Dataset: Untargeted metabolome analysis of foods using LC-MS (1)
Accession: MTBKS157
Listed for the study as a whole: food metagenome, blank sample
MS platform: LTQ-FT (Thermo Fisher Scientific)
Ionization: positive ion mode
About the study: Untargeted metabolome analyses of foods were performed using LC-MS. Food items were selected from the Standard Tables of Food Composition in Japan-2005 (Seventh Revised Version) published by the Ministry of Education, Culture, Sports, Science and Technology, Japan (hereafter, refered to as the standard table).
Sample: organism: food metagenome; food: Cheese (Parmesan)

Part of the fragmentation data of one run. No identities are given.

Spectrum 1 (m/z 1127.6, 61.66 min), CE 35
627.5:6
867.6:4
889.7:5
968.7:9
970.6:11
996.6:5
998.7:3
1014.6:100
1083.7:76
1109.7:13

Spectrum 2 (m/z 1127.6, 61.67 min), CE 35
968.6:10
970.6:14
971.6:9
996.6:7
1014.6:100
1015.6:58
1083.7:87
1084.7:56
1109.7:20
1110.8:11

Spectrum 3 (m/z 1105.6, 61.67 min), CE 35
582.3:52
777.7:37
931.7:75
977.8:59
991.7:42
992.4:32
998.8:100
1029.8:53
1042.0:63
1088.9:35

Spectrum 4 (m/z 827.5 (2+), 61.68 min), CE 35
681.5:33
698.6:55
727.9:45
773.9:38
805.5:50
808.3:100
818.8:34
853.8:36
946.7:40
1073.0:36

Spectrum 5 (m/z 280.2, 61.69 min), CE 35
234.1:100
262.0:90

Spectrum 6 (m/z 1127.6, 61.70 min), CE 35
968.7:8
970.7:13
971.7:9
996.7:8
1014.7:100
1015.7:68
1083.7:85
1084.7:67
1109.7:15
1110.8:17

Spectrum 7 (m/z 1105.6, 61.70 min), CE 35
864.6:49
901.0:73
901.9:94
913.8:54
957.4:49
976.8:52
998.3:100
1056.0:86
1060.8:80
1087.6:41

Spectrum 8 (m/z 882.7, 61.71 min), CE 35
406.3:57
667.8:34
743.2:41
805.8:39
810.7:100
811.6:53
825.7:65
844.2:44
855.3:48
870.1:58

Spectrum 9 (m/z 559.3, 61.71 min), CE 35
278.5:22
331.2:34
367.3:27
375.3:23
466.8:53
467.4:100
469.4:23
514.5:36
533.8:64
542.7:34

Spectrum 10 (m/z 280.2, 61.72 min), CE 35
132.0:2
234.1:32
235.1:100
262.0:29
263.0:93

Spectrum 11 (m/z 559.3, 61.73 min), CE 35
313.3:12
448.4:48
466.5:15
467.3:100
468.0:70
479.2:21
488.8:20
501.4:18
514.4:30
542.3:21

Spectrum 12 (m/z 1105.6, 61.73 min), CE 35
681.5:59
708.9:51
876.1:50
901.0:44
914.8:66
940.9:38
990.5:45
991.6:57
1060.8:72
1076.5:100

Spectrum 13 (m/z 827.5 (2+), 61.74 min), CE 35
513.3:39
698.4:60
796.9:100
802.4:90
809.3:65
912.5:41
914.4:72
923.5:66
944.4:40
947.4:57

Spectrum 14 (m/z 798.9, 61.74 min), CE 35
667.5:37
717.9:41
739.6:37
745.4:32
759.1:56
779.2:66
781.2:36
782.0:46
783.7:47
785.2:100

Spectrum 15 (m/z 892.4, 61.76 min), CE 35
612.2:68
613.3:100
793.8:48
805.6:47
815.1:50
820.1:78
827.4:75
855.6:51
857.9:45
880.2:58

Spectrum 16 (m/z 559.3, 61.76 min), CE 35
213.4:55
302.3:19
422.4:53
465.4:33
467.2:100
488.5:41
493.4:45
514.4:23
542.3:96
552.4:53

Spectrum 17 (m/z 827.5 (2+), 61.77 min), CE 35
491.2:15
735.5:73
745.0:29
785.0:22
806.4:84
848.6:83
854.9:13
919.7:100
1163.9:42
1390.1:10

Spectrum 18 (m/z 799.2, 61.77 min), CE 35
739.0:31
760.0:35
765.2:35
779.2:79
781.7:100
783.8:45
785.3:34
787.9:38
789.1:37
790.5:32

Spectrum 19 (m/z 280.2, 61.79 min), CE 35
131.9:2
234.1:27
235.1:100
262.0:23
263.0:98

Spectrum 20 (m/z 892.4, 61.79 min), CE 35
612.2:53
613.2:100
754.4:3
773.6:4
786.2:4
790.3:3
818.5:4
819.4:6
827.9:6
832.6:3

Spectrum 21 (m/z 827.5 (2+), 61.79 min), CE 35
698.4:99
806.8:92
811.3:61
815.9:79
843.2:59
863.6:54
871.4:54
900.8:56
943.2:100
954.7:69

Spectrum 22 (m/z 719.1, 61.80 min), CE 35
406.0:9
550.4:8
683.9:10
700.5:13
702.5:10
704.3:14
705.7:19
707.4:100
709.0:96
710.2:10

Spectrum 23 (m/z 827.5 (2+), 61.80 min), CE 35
698.3:73
799.2:60
801.0:84
807.7:100
809.4:47
810.5:68
811.5:44
817.0:69
948.7:81
983.5:41

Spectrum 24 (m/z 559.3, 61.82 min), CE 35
234.0:47
277.1:35
280.0:57
429.1:60
431.6:30
505.2:34
505.8:100
515.3:38
540.5:74
541.4:52

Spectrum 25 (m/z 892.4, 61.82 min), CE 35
483.7:49
502.2:71
612.2:81
613.3:59
778.9:51
807.9:49
826.8:88
844.6:66
868.6:80
870.9:100

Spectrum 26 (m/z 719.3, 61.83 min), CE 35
405.9:6
675.5:6
691.2:7
692.1:6
704.2:8
705.4:20
706.6:11
707.5:100
708.6:11
709.4:48

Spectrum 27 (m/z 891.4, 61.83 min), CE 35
612.1:100
644.9:32
777.3:26
796.3:21
813.7:54
820.4:21
840.9:27
844.5:49
863.7:38
874.7:36

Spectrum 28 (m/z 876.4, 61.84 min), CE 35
425.4:3
597.3:100
748.5:2
758.4:3
761.7:2
777.7:3
792.0:6
818.4:7
820.0:5
850.8:2

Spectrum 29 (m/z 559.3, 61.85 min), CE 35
367.2:63
475.5:100
500.4:65
516.3:59
522.7:48
530.7:90
536.6:60
540.1:83
541.4:55
551.4:83

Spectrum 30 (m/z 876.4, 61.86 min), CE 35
335.9:2
484.4:3
597.4:100
607.8:6
738.1:2
796.5:4
840.1:14

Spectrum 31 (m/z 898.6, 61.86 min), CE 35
739.7:30
810.7:100
811.6:45
835.2:29
836.1:29
864.7:47
879.1:29
880.9:39
881.5:34
883.0:93

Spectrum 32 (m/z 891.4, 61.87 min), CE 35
612.2:100
638.7:31
673.8:45
770.7:31
778.3:33
810.6:27
838.5:56
842.3:37
870.2:21
871.6:23

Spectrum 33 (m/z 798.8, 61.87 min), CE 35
652.8:29
659.1:35
713.4:33
739.2:54
765.5:35
769.3:40
781.6:62
784.2:49
785.2:100
786.3:47

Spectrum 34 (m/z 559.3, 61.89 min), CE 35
280.4:19
466.2:38
466.9:35
481.6:46
513.4:17
520.7:25
528.9:21
537.0:24
541.4:100
545.5:33

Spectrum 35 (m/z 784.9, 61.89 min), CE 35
406.0:73
739.3:93
745.6:74
755.3:83
762.1:100
765.3:73
767.3:74
771.1:83
774.0:55

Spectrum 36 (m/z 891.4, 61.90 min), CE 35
521.2:3
612.2:100
777.3:3
848.0:4

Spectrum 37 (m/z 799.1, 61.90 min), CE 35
405.9:45
713.5:45
739.5:40
762.9:40
766.8:44
779.5:61
781.1:46
781.9:39
783.0:57
785.2:100

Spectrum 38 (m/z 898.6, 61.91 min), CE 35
803.2:18
810.6:100
834.8:19
864.5:38
880.9:43
883.1:43

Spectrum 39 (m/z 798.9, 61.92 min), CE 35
405.8:28
644.0:33
729.0:26
761.5:42
765.2:27
779.3:100
781.6:51
783.9:26
785.4:80

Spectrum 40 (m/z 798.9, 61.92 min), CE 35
668.7:49
739.4:53
743.1:70
771.2:52
777.0:62
781.7:100
782.5:44
784.1:61
785.0:62
790.1:56

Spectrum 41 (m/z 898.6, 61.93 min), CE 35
619.1:42
810.6:100
811.5:38
835.2:25
837.0:26
848.5:24
874.6:32
881.4:80
882.8:55
887.6:51

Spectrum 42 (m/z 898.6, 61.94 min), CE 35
619.5:46
803.1:49
810.1:48
810.7:69
811.6:75
830.6:59
864.5:52
874.9:75
883.1:100
884.3:48

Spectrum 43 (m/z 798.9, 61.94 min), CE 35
550.5:56
745.6:47
769.4:100
777.5:43
781.7:69
783.6:55
788.4:46

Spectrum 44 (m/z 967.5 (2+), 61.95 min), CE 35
583.5:46
770.5:43
908.5:39
1026.6:42
1039.6:41
1209.7:64
1351.7:66
1539.7:51
1899.4:88
1929.7:100

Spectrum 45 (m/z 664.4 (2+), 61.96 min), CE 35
385.2:9
490.1:31
501.5:7
587.5:11
594.3:9
609.6:18
619.7:9
838.6:100
1001.5:40
1098.4:65

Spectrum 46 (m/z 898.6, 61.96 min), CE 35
619.4:31
810.5:100
811.6:35
830.9:28
835.4:31
857.6:19
861.9:19
876.5:28
881.2:52
881.9:25

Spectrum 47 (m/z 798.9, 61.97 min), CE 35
406.0:49
745.3:33
766.9:41
778.5:33
779.3:63
781.8:36
783.6:100
785.0:82
788.5:29

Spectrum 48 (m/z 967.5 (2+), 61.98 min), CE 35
1209.7:14
1307.3:14
1828.8:53
1858.7:13
1879.8:28
1897.4:30
1917.5:15
1918.6:27
1920.8:100
1926.4:13

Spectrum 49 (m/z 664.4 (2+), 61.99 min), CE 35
230.3:11
327.2:13
490.1:30
594.4:13
609.4:13
734.1:5
741.6:5
838.6:100
1001.6:14
1098.3:38

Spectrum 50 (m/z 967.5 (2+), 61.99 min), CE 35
725.7:43
918.0:100
928.1:94
1026.7:43
1039.5:61
1209.7:49
1351.7:56
1438.6:42
1539.9:51
1860.2:60

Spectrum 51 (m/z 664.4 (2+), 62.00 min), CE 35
230.1:12
327.0:11
490.1:30
594.3:7
609.5:9
838.5:100
839.5:14
1001.6:23
1098.3:48
1099.3:13

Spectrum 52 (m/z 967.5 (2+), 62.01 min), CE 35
908.6:47
935.5:47
945.5:100
949.9:61
1030.0:52
1065.1:51
1834.9:69
1893.4:88
1906.4:82
1928.0:62

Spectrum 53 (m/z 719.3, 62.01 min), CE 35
406.0:12
694.6:13
696.0:11
696.7:7
704.2:10
705.4:13
706.0:11
707.4:100
708.5:10
709.4:84

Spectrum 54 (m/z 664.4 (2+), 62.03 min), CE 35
230.2:10
327.0:10
490.1:34
594.6:12
609.4:13
708.1:6
734.2:6
838.4:100
1001.6:19
1098.3:62

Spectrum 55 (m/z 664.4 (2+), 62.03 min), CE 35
230.1:11
327.1:17
490.2:36
587.3:5
609.4:11
838.5:100
839.7:21
1001.6:20
1098.3:52
1099.5:15

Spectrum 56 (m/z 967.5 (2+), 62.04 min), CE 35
583.4:13
725.5:13
908.5:19
918.1:37
1209.5:13
1351.8:10
1438.6:12
1539.7:20
1853.0:100
1886.7:10

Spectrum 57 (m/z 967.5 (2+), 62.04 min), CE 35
895.6:19
908.7:26
943.5:26
945.6:13
1062.4:17
1351.7:18
1861.9:14
1881.0:15
1929.7:75
1931.2:100

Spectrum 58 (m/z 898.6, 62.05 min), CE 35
739.2:25
810.6:94
811.7:36
830.6:26
834.9:26
860.2:35
863.1:29
864.8:82
881.2:52
882.8:100

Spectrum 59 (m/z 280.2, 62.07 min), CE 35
132.1:4
234.1:100
262.0:90

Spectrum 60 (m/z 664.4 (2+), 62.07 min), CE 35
230.1:11
327.1:16
490.1:38
609.4:11
712.3:10
838.5:100
839.4:21
1001.7:25
1098.4:52
1099.5:18
